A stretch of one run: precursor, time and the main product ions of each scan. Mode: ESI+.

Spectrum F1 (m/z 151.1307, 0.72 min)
94.0641	5
106.0656	5
107.0723	5
118.0618	6
119.0022	7
120.0270	5
120.0771	11
121.0824	4
122.0172	5
129.9054	4
132.0025	10
132.0807	6
133.0891	5
134.0949	43
134.9461	6
135.1040	100
136.1061	14
151.1295	11

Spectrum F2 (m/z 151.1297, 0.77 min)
88.0110	4
97.9918	4
106.0041	3
107.0682	8
119.0326	3
119.0586	4
120.0791	4
122.0369	4
122.0951	4
128.9883	4
132.0010	18
134.0044	4
134.0953	24
135.1030	100
135.9605	3
136.1055	6
137.1163	3
151.1319	17

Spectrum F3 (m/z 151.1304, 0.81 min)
107.0743	5
110.9747	3
116.9314	4
116.9604	3
117.9589	5
118.0704	4
120.0802	8
121.0875	7
129.9871	4
132.0024	5
134.0949	33
135.0015	5
135.1029	100
136.1084	14
136.8275	4
145.9755	3
148.1125	6
151.1288	18

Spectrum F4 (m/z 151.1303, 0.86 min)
91.0561	5
110.0061	6
111.9686	7
115.0622	5
119.0130	5
120.0810	5
121.0802	4
122.0589	5
126.0532	5
128.0205	5
128.9827	9
132.0023	9
134.0960	29
135.0477	5
135.1035	100
136.1101	18
143.0496	5
151.1296	27

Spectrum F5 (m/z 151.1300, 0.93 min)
94.0680	6
107.0682	5
108.0775	5
109.1021	5
116.9292	4
120.0804	13
121.0868	8
122.0193	4
122.0954	7
127.1213	4
128.0154	4
132.0031	7
134.0971	34
135.1031	100
136.1071	23
146.9920	4
148.1176	9
151.1309	18

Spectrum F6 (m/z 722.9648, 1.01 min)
63.0389	9
320.2693	11
361.9241	17
375.2238	9
378.8065	10
412.8381	11
494.9557	11
542.1255	10
558.9074	9
561.9991	12
628.7880	9
634.9664	10
644.0113	100
645.0001	28
646.0068	9
701.9736	11
705.9740	13
722.9708	11

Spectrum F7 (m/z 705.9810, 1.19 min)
170.9490	8
238.1167	6
316.3530	7
419.8432	9
435.5071	10
539.8898	7
540.0178	7
582.0320	7
583.0263	7
584.3485	9
602.0696	9
603.0125	10
628.8631	7
640.8427	7
643.7277	8
644.0077	100
645.0028	17
705.9844	12

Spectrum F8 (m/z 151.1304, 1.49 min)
88.0112	5
105.0320	5
106.0656	5
107.0620	6
108.0818	5
110.9727	5
118.0661	5
120.0794	9
122.0193	5
128.0219	6
132.0042	5
132.0922	5
133.0041	5
134.0951	34
135.1028	100
136.1059	10
137.1094	5
151.1285	16

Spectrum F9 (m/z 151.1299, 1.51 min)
61.8938	7
94.0661	8
110.0062	5
115.0495	7
117.0627	5
120.0804	27
121.0780	9
122.0941	7
123.0129	7
129.0178	8
132.0007	14
134.0955	55
134.9414	7
135.1035	100
136.1072	28
137.1513	7
149.1207	6
151.1288	15

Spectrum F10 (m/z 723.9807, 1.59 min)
203.2173	15
298.1279	11
337.1037	13
376.8758	10
388.8735	11
454.9193	13
540.0151	11
573.7029	13
602.0225	14
606.8257	11
622.0258	12
636.9743	10
643.9348	12
644.0109	100
644.3140	16
645.0150	11
646.0294	13
706.0009	12

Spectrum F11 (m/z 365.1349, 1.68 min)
112.9967	13
216.0063	11
239.1159	10
240.9011	9
242.9224	10
254.8653	12
295.1287	14
309.0751	9
321.2176	13
322.1349	11
323.2253	9
327.2217	12
339.2191	11
341.0175	14
348.1698	9
355.2088	11
363.2659	12
365.1335	100

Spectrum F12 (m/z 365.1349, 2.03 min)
124.1080	13
156.0282	15
188.0137	16
225.0107	12
235.0735	12
253.0803	24
281.0786	32
282.8549	15
283.0825	16
301.0939	22
304.9949	13
305.0831	14
317.0916	32
335.0916	38
343.1039	27
346.0780	15
363.0869	16
365.1340	100

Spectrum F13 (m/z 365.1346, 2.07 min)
127.0833	14
185.0537	12
252.0170	16
299.0729	32
305.2397	14
308.0787	14
317.0821	21
318.9140	15
323.0917	22
326.0941	15
327.9584	13
335.0892	20
341.1045	19
343.0913	15
347.0752	13
352.8198	14
363.0839	21
365.1351	100

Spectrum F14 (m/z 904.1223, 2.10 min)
235.0099	7
266.1297	6
283.1071	20
284.1055	10
285.1168	5
434.0714	6
644.0099	100
645.0098	21
645.0970	5
651.5986	5
658.3575	5
722.7726	6
729.8687	8
740.9704	5
757.4323	6
773.3554	5
785.7802	5
825.9176	7

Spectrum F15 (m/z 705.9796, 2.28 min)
358.9806	7
372.9373	9
387.8065	8
421.0468	8
473.8443	10
507.1662	7
508.8394	7
524.8649	9
602.0240	15
603.0414	7
627.4362	8
640.9683	7
644.0099	100
645.0060	22
646.0405	7
657.9791	7
662.0234	8
705.9857	32

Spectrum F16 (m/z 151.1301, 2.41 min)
106.0042	9
110.0106	8
118.0662	6
120.0795	13
122.0128	10
122.0942	4
132.0040	15
133.0019	7
134.0968	29
134.9485	7
135.1036	100
136.1093	34
139.0153	3
148.1139	8
149.0679	3
151.1306	28

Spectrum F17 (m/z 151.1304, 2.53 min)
110.9743	9
117.0714	6
118.0641	6
120.0798	8
121.0826	7
122.0920	6
131.9688	7
132.0050	7
132.0786	7
133.0869	6
134.0950	37
135.1029	100
136.1096	10
141.0502	8
146.9971	6
147.0308	7
148.1140	9
151.1290	43

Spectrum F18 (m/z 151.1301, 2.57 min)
104.0442	3
106.0657	4
110.0088	5
112.0066	4
117.0671	4
118.9263	4
119.0761	4
120.0803	14
132.0041	3
133.0869	4
134.0955	45
134.9461	4
135.1041	100
136.0257	4
136.1076	5
149.0260	4
149.1137	4
151.1297	16

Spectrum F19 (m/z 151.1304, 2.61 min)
93.0804	9
106.0636	9
115.0581	12
119.0175	9
120.0808	19
124.0127	8
132.0023	26
133.0020	10
133.9746	6
134.0970	45
135.1030	100
136.1027	20
137.1095	9
151.1298	27

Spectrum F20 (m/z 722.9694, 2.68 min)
382.9114	15
402.2238	11
448.9073	13
463.0715	11
483.8697	12
488.6840	13
517.9982	13
537.9169	14
548.1011	14
602.0094	13
610.8915	18
613.0037	10
622.0198	15
644.0105	100
645.0103	29
645.0714	15
677.9878	16
707.8420	13

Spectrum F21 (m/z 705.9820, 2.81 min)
365.1195	7
441.3205	8
444.8940	8
449.9288	7
483.0778	12
487.1152	10
509.4239	9
536.1511	7
540.0137	11
579.9457	12
622.0399	10
628.0454	9
640.1078	7
644.0104	100
645.0076	22
645.0543	9
649.3402	8
705.9891	21

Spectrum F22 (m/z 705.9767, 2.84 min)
152.9485	11
246.1591	11
361.8524	10
405.9245	11
413.2753	8
489.7628	10
534.8107	8
555.5207	8
582.0100	12
582.8247	8
603.0225	8
605.5028	10
643.8239	9
644.0037	100
645.0167	43
646.0427	9
690.0220	11
705.9819	23

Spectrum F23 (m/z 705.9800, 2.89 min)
193.9904	7
363.9870	11
486.0481	15
499.9007	8
499.9897	8
534.9487	9
541.0328	9
581.9976	17
593.9859	10
621.0273	8
622.0307	10
644.0091	100
644.1975	8
645.0104	42
646.0204	10
658.8274	7
659.9875	8
705.9866	17

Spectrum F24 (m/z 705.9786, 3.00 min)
285.0046	13
327.9657	12
438.8487	11
440.8815	9
465.2027	9
488.9615	15
493.0231	12
493.9515	13
496.0592	10
540.5191	11
601.9998	9
605.0964	11
611.9008	13
644.0095	100
645.0062	34
646.0108	21
650.4764	13
705.9755	14

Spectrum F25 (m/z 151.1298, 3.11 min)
98.9715	7
100.9893	8
104.0441	7
105.0677	8
106.0636	7
107.0744	4
118.0035	7
120.0781	11
124.0082	8
130.0235	8
132.0026	9
134.0946	32
134.9484	6
135.1027	100
136.1069	18
138.0736	3
151.1313	42

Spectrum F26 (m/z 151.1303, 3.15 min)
104.0461	7
107.0497	8
107.0703	6
110.0104	10
110.9748	7
111.0775	6
120.0803	14
123.0990	7
124.0171	6
128.0206	7
132.0010	7
134.0960	35
135.1032	100
136.1043	8
136.9184	6
146.0358	9
148.1139	16
151.1295	33

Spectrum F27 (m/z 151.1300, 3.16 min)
110.0041	7
110.9706	8
111.0859	8
115.0602	7
117.0670	5
120.0785	13
121.0803	7
122.0260	10
122.1027	6
124.0104	7
132.0048	33
133.0317	8
134.0955	72
135.1033	100
136.1028	25
137.1117	9
149.0211	5
151.1295	25

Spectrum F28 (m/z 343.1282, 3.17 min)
114.9577	13
152.0367	11
159.0080	11
163.0745	45
166.9138	12
170.9828	13
179.0229	13
184.9426	12
195.9801	12
211.1259	16
237.0737	10
245.2294	11
269.0563	11
295.2004	16
301.1145	13
319.1235	10
341.1644	11
343.1286	100

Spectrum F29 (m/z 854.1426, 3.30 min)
233.1220	8
356.8836	7
512.9152	7
534.1940	14
561.3900	15
582.6083	9
592.9288	8
612.8856	10
627.8105	9
644.0092	100
645.0172	23
645.9818	10
674.9650	9
750.1158	8
765.4775	13
765.6372	8
772.7410	8
781.5068	8

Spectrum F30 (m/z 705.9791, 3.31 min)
254.9700	12
333.0851	10
337.9225	10
373.3064	11
447.9421	12
472.9826	11
506.9423	13
534.9207	13
541.4908	15
557.5673	14
582.0056	13
598.8994	10
611.9643	12
622.0460	10
632.4664	13
644.0074	100
645.0095	25
705.9792	21

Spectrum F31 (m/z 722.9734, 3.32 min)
213.1637	11
329.2714	8
484.3600	13
532.1809	8
544.1808	7
557.1210	11
558.0186	9
602.0209	17
607.0264	9
622.0250	9
631.7208	13
644.0043	100
645.0242	12
646.0064	7
658.2601	10
667.0719	8
679.1852	11
701.9516	9

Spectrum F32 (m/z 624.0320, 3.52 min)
331.9547	3
393.9706	5
413.9759	3
415.9693	3
455.9865	3
457.9802	2
475.9916	4
477.9881	5
540.0057	12
541.0084	2
558.0157	5
622.0289	100
624.0331	2

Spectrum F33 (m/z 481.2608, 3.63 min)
203.0245	10
238.8729	9
281.8785	9
282.9387	9
283.1161	9
325.1677	13
331.9822	11
343.0346	11
347.0679	11
367.2293	10
374.8734	10
389.1877	10
399.9800	9
416.8924	13
434.2042	11
440.0670	10
457.8362	13
481.2587	100

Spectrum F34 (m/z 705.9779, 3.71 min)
303.9775	8
411.0450	6
414.9479	6
416.8961	7
420.4552	7
518.0121	6
559.5761	6
565.1452	6
570.3900	7
572.1357	6
576.9490	7
585.5762	6
602.0286	8
603.7020	6
622.0214	8
644.0091	100
645.0092	21
645.5217	8

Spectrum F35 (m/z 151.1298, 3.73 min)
93.0708	4
105.9571	4
107.0024	5
108.0818	3
110.0108	6
110.9727	5
120.0781	16
121.0847	7
122.0590	4
128.0184	6
132.0054	17
132.0763	5
132.9583	4
134.0956	42
135.1039	100
135.9514	5
136.1069	12
151.1307	47

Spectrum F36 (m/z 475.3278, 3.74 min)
160.9211	8
203.9812	11
253.9828	13
282.1057	11
287.9216	10
306.9445	9
310.0100	10
345.2793	9
362.0077	8
364.9863	12
390.9367	9
408.2293	9
412.0906	9
416.9164	9
441.0987	8
454.1387	10
463.2002	8
475.3264	100

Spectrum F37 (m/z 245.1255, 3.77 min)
98.0595	5
103.0544	13
120.0803	35
121.0850	4
122.0238	4
125.0695	4
131.0490	5
137.0680	4
137.0862	4
153.0638	9
154.0735	26
155.0738	7
172.1134	9
180.9507	4
200.1000	4
202.0727	4
217.1329	15
245.1282	100

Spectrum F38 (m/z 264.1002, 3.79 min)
120.0838	5
129.0493	6
132.9010	5
135.0016	7
136.9278	5
138.0573	5
154.0784	11
160.0492	5
168.0781	6
169.0585	7
199.0617	11
200.0550	6
211.0433	5
227.0719	6
228.0841	7
242.0219	5
245.1302	11
264.1014	100

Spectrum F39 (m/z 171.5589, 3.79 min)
91.0524	13
110.9739	13
112.9544	11
118.9393	11
129.0507	18
132.0031	20
142.0417	22
146.0515	13
148.1163	13
150.0116	19
150.0311	18
151.0468	23
153.0002	12
159.0407	13
160.0500	100
160.1117	12
161.0549	27
169.0553	61

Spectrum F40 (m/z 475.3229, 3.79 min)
163.1073	14
190.9423	12
214.9169	14
222.9853	15
231.0634	18
231.1058	17
243.9285	14
246.1310	14
255.1705	14
267.1036	45
283.0793	18
283.1295	15
290.9214	18
301.0810	14
413.1256	15
454.5502	17
468.7077	14
475.3250	100

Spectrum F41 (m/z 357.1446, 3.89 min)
119.0783	7
208.1321	8
227.0773	7
232.9489	7
234.8635	7
234.9245	7
241.8690	7
256.9411	9
271.1137	6
283.0692	13
296.0115	6
297.1288	7
313.2105	7
319.3655	6
332.1381	8
339.1323	11
355.2266	7
357.1469	100

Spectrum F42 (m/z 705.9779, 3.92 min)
382.9349	9
389.3918	11
406.9476	9
431.9633	14
455.1443	10
466.1302	10
501.9006	10
513.9344	9
537.9910	10
582.0128	9
597.6487	9
616.1714	12
622.1635	10
644.0090	100
645.0127	20
646.0078	12
663.9968	9
665.9916	9

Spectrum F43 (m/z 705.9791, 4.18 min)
107.9639	12
304.8873	13
353.8673	10
400.3900	12
400.8561	12
428.4258	13
456.9932	10
505.9617	12
514.9139	10
531.4148	11
542.0146	12
554.1424	11
590.4939	11
593.8743	12
602.0105	11
644.0082	100
645.0096	51
705.9860	16

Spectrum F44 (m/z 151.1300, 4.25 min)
66.8949	3
91.0543	5
94.0642	5
107.0703	4
118.0640	5
120.0819	7
121.0819	7
122.0919	3
130.9670	5
132.0042	4
134.0943	34
134.9369	4
135.1034	100
136.1063	17
136.1324	3
149.0551	4
149.1232	4
151.1299	21

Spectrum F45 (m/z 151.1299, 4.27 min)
94.0623	4
109.0855	5
110.0083	5
110.9748	4
113.9634	4
120.0819	19
121.0891	5
122.0194	5
122.0968	5
128.9862	4
132.0032	10
134.0958	59
135.1035	100
136.1078	8
137.1118	5
148.1091	5
149.0017	3
151.1298	25

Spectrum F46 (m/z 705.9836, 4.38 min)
115.0324	14
331.0507	13
456.9888	13
509.0506	13
511.4422	16
516.4548	11
538.7712	12
556.9003	21
578.1205	13
601.5911	12
611.8118	12
630.8959	12
638.6880	11
639.0552	13
644.0089	100
645.0064	24
655.8523	12
705.9742	23

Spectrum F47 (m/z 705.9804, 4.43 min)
196.1027	10
329.9653	12
346.9935	14
413.9186	8
457.9807	8
482.1333	11
493.8893	10
520.0886	9
569.4443	8
590.1938	8
614.8282	10
616.8433	8
627.7755	10
644.0105	100
645.0193	14
646.0067	8
692.1406	11
705.9831	13

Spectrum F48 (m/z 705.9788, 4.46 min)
286.8790	8
418.9302	7
433.9966	8
438.0234	7
438.8360	10
444.1468	10
507.9018	14
588.4739	11
588.9568	8
602.0110	15
603.0369	7
623.0225	7
644.0077	100
645.0098	19
645.0590	17
666.9796	7
671.8146	6
705.9775	8

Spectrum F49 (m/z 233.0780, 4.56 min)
101.9557	14
109.0274	8
117.0564	8
117.9366	8
123.9994	10
163.0742	9
172.9455	9
175.9606	11
185.9781	8
193.9960	10
194.9396	8
197.0127	9
202.1237	8
206.0872	9
212.0293	12
212.9464	11
226.0868	9
233.0773	100

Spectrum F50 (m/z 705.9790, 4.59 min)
184.0696	9
301.2080	9
366.9852	12
384.9590	9
411.8686	8
416.9043	10
443.9122	12
450.0553	13
468.0402	10
543.4381	9
581.9075	8
602.0846	9
614.8730	9
619.4860	10
644.0080	100
645.0190	30
699.8961	9
705.9781	16

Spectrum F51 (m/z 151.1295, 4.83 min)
103.0498	3
107.0786	6
110.9750	6
117.0572	4
117.0706	4
119.0197	4
120.0788	18
121.0825	4
122.0942	5
128.0161	4
128.9885	4
132.0808	3
134.0962	30
134.9438	4
135.1039	100
136.1068	5
137.0046	3
151.1311	27

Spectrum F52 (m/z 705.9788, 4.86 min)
250.0180	9
293.2275	11
413.9715	10
431.4342	10
496.4316	11
504.9238	11
507.4088	10
542.3020	10
565.3629	11
597.0457	10
603.0030	13
613.4575	12
614.8631	14
624.3946	10
644.0118	100
645.0040	28
646.0271	9
705.9854	21

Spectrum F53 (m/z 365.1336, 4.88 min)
134.0598	10
236.8747	12
253.1241	11
277.9727	10
278.0324	11
279.9471	14
281.9520	10
283.0692	14
285.1759	12
305.0681	9
308.2639	15
317.1288	10
320.9787	12
321.9814	11
337.9228	13
345.8861	9
363.0991	10
365.1361	100

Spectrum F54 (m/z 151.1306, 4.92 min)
100.9554	4
103.0498	4
106.0596	4
107.0683	4
110.0101	4
110.9742	10
112.9544	4
114.0166	4
115.0504	4
120.0489	4
120.0802	12
121.0876	5
132.0045	9
134.0951	62
135.1029	100
136.1055	12
148.1072	4
151.1302	19

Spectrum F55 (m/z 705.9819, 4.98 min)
302.2382	12
324.8950	9
341.9813	10
364.9560	10
511.4517	13
535.3771	12
562.0176	9
606.8652	15
620.2244	9
622.0161	10
625.8477	11
644.0103	100
645.0184	21
648.5847	9
690.8171	10
694.8770	11
703.9932	8
705.9747	12

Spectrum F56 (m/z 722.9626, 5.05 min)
104.0685	10
275.1560	8
335.1589	8
387.0508	11
388.0185	10
440.9232	9
466.0228	12
485.0526	13
486.8952	10
514.4894	10
518.0120	10
568.7750	8
596.8462	10
608.3808	10
644.0051	100
645.0021	20
655.4398	8
707.0059	10

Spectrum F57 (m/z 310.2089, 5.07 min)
101.0053	11
145.1063	9
160.0512	10
162.0997	13
175.9104	9
180.9908	9
201.9850	9
211.0479	12
218.8587	8
222.9109	11
233.9219	10
250.1743	100
251.1801	10
259.0445	13
281.9920	8
286.0773	10
290.2055	10
290.9417	9

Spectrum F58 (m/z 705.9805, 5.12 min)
314.9670	11
354.9463	9
451.3861	9
511.0915	12
517.9940	9
543.2478	10
553.8145	13
559.9104	10
562.8575	11
602.0217	10
638.3815	12
644.0103	100
645.0164	29
645.7709	11
646.0142	10
659.8239	10
667.3293	9
705.9783	14

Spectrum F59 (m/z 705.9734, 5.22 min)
290.9351	10
326.2776	9
335.1336	15
370.8883	9
430.8600	10
455.9900	12
478.3046	12
500.7157	8
520.9700	9
553.3981	8
555.9056	13
564.5495	11
644.0111	100
645.0122	31
646.0153	10
648.1237	9
679.6322	10
705.9830	12

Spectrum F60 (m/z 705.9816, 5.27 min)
336.1690	11
400.0596	9
454.9237	13
482.9292	9
496.8885	12
504.2174	12
570.6991	14
582.0226	10
596.9047	11
602.0268	24
608.3859	8
610.8527	9
615.1642	8
639.0154	13
644.0051	100
645.0112	34
648.2400	13
662.6951	8

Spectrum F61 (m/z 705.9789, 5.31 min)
288.8511	11
337.1149	9
408.9939	9
427.9319	9
477.8781	9
498.7847	11
513.7903	10
549.0665	12
573.2695	12
574.8669	10
592.8663	12
602.0261	12
621.8760	9
644.0128	100
645.0198	15
663.9254	9
685.9558	12
705.9826	17

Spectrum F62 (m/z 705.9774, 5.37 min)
156.9519	9
388.8969	12
442.8436	12
444.9107	9
456.0111	9
508.9208	11
513.0236	18
519.4492	10
529.8470	9
543.7166	10
554.1941	9
577.6091	9
595.6558	15
613.8224	10
622.0248	19
644.0093	100
645.0009	18
705.9777	15

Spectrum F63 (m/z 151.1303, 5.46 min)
95.0726	3
105.0678	3
106.0637	5
107.0539	3
107.0828	4
110.0105	3
115.0070	3
117.0705	4
119.0740	4
120.0787	10
122.0635	3
132.0006	6
134.0965	30
135.1040	100
136.1058	17
137.1096	3
148.1116	3
151.1310	18

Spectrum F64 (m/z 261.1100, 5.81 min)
118.9198	8
136.0791	7
150.0092	11
156.9993	8
173.0113	7
181.0846	7
189.9508	10
189.9700	10
194.9507	10
197.9630	9
207.1199	10
216.9140	10
218.1204	10
220.8300	11
243.1738	9
250.9251	7
254.9671	11
261.1094	100

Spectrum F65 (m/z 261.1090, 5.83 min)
134.9971	11
136.0721	10
150.9883	11
155.0032	12
156.0407	14
170.9595	11
174.9891	10
182.9938	10
186.9809	12
197.9718	12
202.9649	14
205.0428	9
224.1548	11
227.1504	12
243.1769	10
259.1118	9
259.1439	10
261.1091	100

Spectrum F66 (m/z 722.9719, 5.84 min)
155.0082	13
311.8736	16
337.0855	10
355.1826	10
390.9290	15
426.8538	9
487.9064	11
498.8335	13
517.8990	13
560.4946	12
620.8588	10
636.8037	10
644.0057	100
644.9951	11
656.3319	16
657.8981	11
678.9732	10
720.1427	9

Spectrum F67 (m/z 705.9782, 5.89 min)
134.9995	11
222.8993	9
236.1618	9
331.8157	8
345.2317	10
366.1358	9
433.3548	10
469.8464	10
484.4354	11
511.8932	11
535.9210	9
579.5723	8
599.9579	9
602.0461	10
644.0135	100
645.0150	15
662.8289	10
664.0541	8

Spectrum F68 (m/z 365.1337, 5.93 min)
164.9911	13
211.9482	14
219.9378	11
229.9485	13
245.0551	12
259.0446	16
279.0821	13
283.9554	13
297.0020	12
303.2444	11
309.9290	14
315.9922	12
320.9646	16
321.0002	15
325.2215	12
341.8856	14
356.9966	15
365.1340	100

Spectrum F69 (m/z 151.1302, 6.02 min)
91.0543	4
93.0711	3
104.0198	4
106.0636	7
107.0708	6
110.9748	4
119.0739	3
120.0786	12
121.0825	3
122.0590	4
124.0814	4
128.0175	4
132.0808	3
134.0951	19
135.1034	100
136.1082	6
148.9216	4
151.1297	15

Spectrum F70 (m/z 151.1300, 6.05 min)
91.0562	4
107.0718	3
115.0581	4
117.0542	3
120.0074	3
120.0807	14
121.0879	4
122.0988	4
123.1012	4
127.9868	5
130.0054	3
132.0016	11
134.0957	30
135.1044	100
136.1076	11
137.1095	4
148.1115	3
151.1296	15

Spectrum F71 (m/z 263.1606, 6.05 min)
103.9528	25
128.9819	30
135.0826	27
157.0994	30
173.0109	25
175.9209	26
197.0404	24
197.9717	28
205.1685	29
208.9254	38
218.9559	33
220.9423	30
227.0693	28
230.0873	31
256.9571	31
261.1050	33
261.1317	35
263.1613	100

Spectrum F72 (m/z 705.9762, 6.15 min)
115.0325	10
257.0082	13
331.8807	9
332.9293	12
377.9702	12
395.3763	14
397.9289	10
442.8980	12
457.9937	9
561.9940	12
562.5934	11
582.0084	9
601.4207	12
608.4940	11
635.4084	10
644.0110	100
645.0172	14
703.9931	11

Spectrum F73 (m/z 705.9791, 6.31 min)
220.9100	11
380.9905	11
390.4611	14
471.8716	13
474.8550	13
533.8588	11
535.4556	11
558.0099	10
562.6172	14
593.3414	9
597.7319	12
615.9991	10
633.5038	11
644.0136	100
645.0060	19
655.8990	13
679.9333	13
705.9860	9

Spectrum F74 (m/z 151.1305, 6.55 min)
89.1088	3
107.0684	2
110.0056	4
116.9702	3
119.0696	3
120.0790	17
121.0826	6
122.0953	6
128.0161	3
131.9991	4
134.0953	34
135.1040	100
135.1353	3
136.1065	14
137.1123	3
142.0280	3
148.1115	2
151.1294	16

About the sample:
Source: Veillonella oral taxon 158
Acquired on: maXis
Material: biofilm extract
Dataset: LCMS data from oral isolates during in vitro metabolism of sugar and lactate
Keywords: oral bacteria
